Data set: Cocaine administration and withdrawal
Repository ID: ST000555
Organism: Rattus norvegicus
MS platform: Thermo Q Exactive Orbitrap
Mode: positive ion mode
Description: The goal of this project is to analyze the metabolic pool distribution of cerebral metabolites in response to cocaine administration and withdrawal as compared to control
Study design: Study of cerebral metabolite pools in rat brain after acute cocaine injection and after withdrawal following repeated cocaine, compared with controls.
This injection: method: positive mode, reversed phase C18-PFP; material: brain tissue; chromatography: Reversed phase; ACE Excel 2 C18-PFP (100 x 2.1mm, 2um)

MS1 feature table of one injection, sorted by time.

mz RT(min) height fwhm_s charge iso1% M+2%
928.2 4.62 2.8e4 5 - - -
650.2 4.63 4.2e4 1 1 34 -
317.3 4.63 4.2e4 2 - - -
316.2 4.63 3.7e4 2 - - -
626.2 4.63 3.3e4 3 - - -
514.7 4.63 3.1e4 2 - - -
970.5 4.63 2.5e4 3 - - -
200.2 4.63 4.7e4 2 - - -
506.6 4.63 4.0e4 3 - - -
268.6 4.63 3.0e4 8 - - -
515.5 4.63 2.7e4 3 - - -
510.8 4.63 2.7e4 2 - - -
245.2 4.63 2.6e4 2 - - -
648.3 4.64 2.8e4 2 - - -
194.9 4.65 4.8e4 3 - - -
530.9 4.65 3.9e4 4 - - -
668.2 4.65 3.5e4 4 - - -
533.4 4.65 3.0e4 2 1 46 -
541.5 4.66 5.1e4 3 - - -
200.4 4.66 4.5e4 2 - - -
551.1 4.66 3.5e4 3 - - -
683.3 4.66 3.4e4 4 - - -
905.2 4.66 2.6e4 8 - - -
540.7 4.66 2.6e4 4 - - -
552.4 4.67 3.8e4 4 - - -
542.3 4.67 3.0e4 3 - - -
694.0 4.67 2.7e4 2 - - -
550.5 4.67 4.8e4 4 - - -
556.2 4.67 2.7e4 5 - - -
173.0 4.68 8.5e4 79 - - -
567.9 4.68 8.2e4 2 1 44 -
95.0 4.68 5.2e4 5 - - -
716.2 4.68 4.7e4 1 - - -
194.4 4.68 4.5e4 2 - - -
576.5 4.68 4.3e4 2 - - -
562.8 4.68 4.0e4 3 - - -
934.6 4.68 3.9e4 1 - - -
564.1 4.68 3.7e4 2 - - -
555.5 4.68 2.7e4 3 - - -
195.2 4.69 6.9e4 10 - - -
569.7 4.69 6.0e4 2 - - -
586.5 4.69 4.1e4 3 - - -
582.0 4.69 3.3e4 2 - - -
578.5 4.69 3.1e4 3 - - -
582.8 4.69 2.9e4 3 - - -
723.6 4.69 2.8e4 2 - - -
571.9 4.70 5.1e4 1 1 59 -
727.5 4.70 4.6e4 4 - - -
580.0 4.70 4.1e4 4 - - -
590.3 4.70 3.4e4 2 - - -
592.8 4.71 6.7e4 4 - - -
594.0 4.71 6.7e4 3 1 55 -
599.6 4.71 4.4e4 1 1 38 -
94.4 4.71 4.0e4 7 - - -
204.0 4.71 3.0e4 4 - - -
148.2 4.71 2.9e4 4 - - -
738.4 4.71 2.7e4 2 - - -
999.1 4.71 5.9e4 4 - - -
608.5 4.71 5.2e4 2 - - -
605.0 4.71 5.0e4 3 - - -
495.7 4.71 3.8e4 2 - - -
979.7 4.71 3.2e4 3 - - -
749.0 4.71 2.8e4 3 1 58 -
612.0 4.72 8.5e4 2 - - -
595.7 4.72 5.8e4 4 - - -
760.4 4.72 4.4e4 2 - - -
502.9 4.72 3.9e4 3 - - -
613.6 4.72 3.9e4 3 - - -
508.9 4.72 3.6e4 2 - - -
506.3 4.72 3.6e4 2 - - -
597.2 4.72 3.5e4 2 - - -
505.5 4.72 3.2e4 4 - - -
608.8 4.72 3.1e4 4 - - -
615.1 4.72 3.0e4 3 - - -
261.2 4.73 7.4e4 2 1 27 -
609.9 4.73 6.9e4 3 1 28 -
617.1 4.73 5.5e4 1 1 64 -
771.3 4.73 4.4e4 2 - - -
510.5 4.73 4.3e4 2 1 41 -
498.8 4.73 3.9e4 2 - - -
298.0 4.73 3.3e4 2 - - -
316.3 4.73 3.3e4 3 - - -
513.5 4.73 3.3e4 2 - - -
607.2 4.73 3.2e4 3 - - -
598.1 4.73 3.0e4 3 - - -
615.8 4.73 2.7e4 2 - - -
270.5 4.73 2.6e4 2 - - -
269.9 4.73 2.5e4 8 - - -
620.6 4.73 1.0e5 2 - - -
204.3 4.73 6.7e4 4 - - -
631.3 4.73 6.2e4 2 - - -
528.3 4.73 5.8e4 2 - - -
194.8 4.73 5.7e4 5 - - -
622.6 4.73 4.8e4 2 1 41 -
627.8 4.73 4.2e4 1 - - -
531.9 4.73 4.1e4 3 - - -
524.7 4.73 4.1e4 3 1 39 -
626.7 4.73 3.2e4 3 - - -
520.7 4.73 3.1e4 3 - - -
518.8 4.73 2.8e4 3 - - -
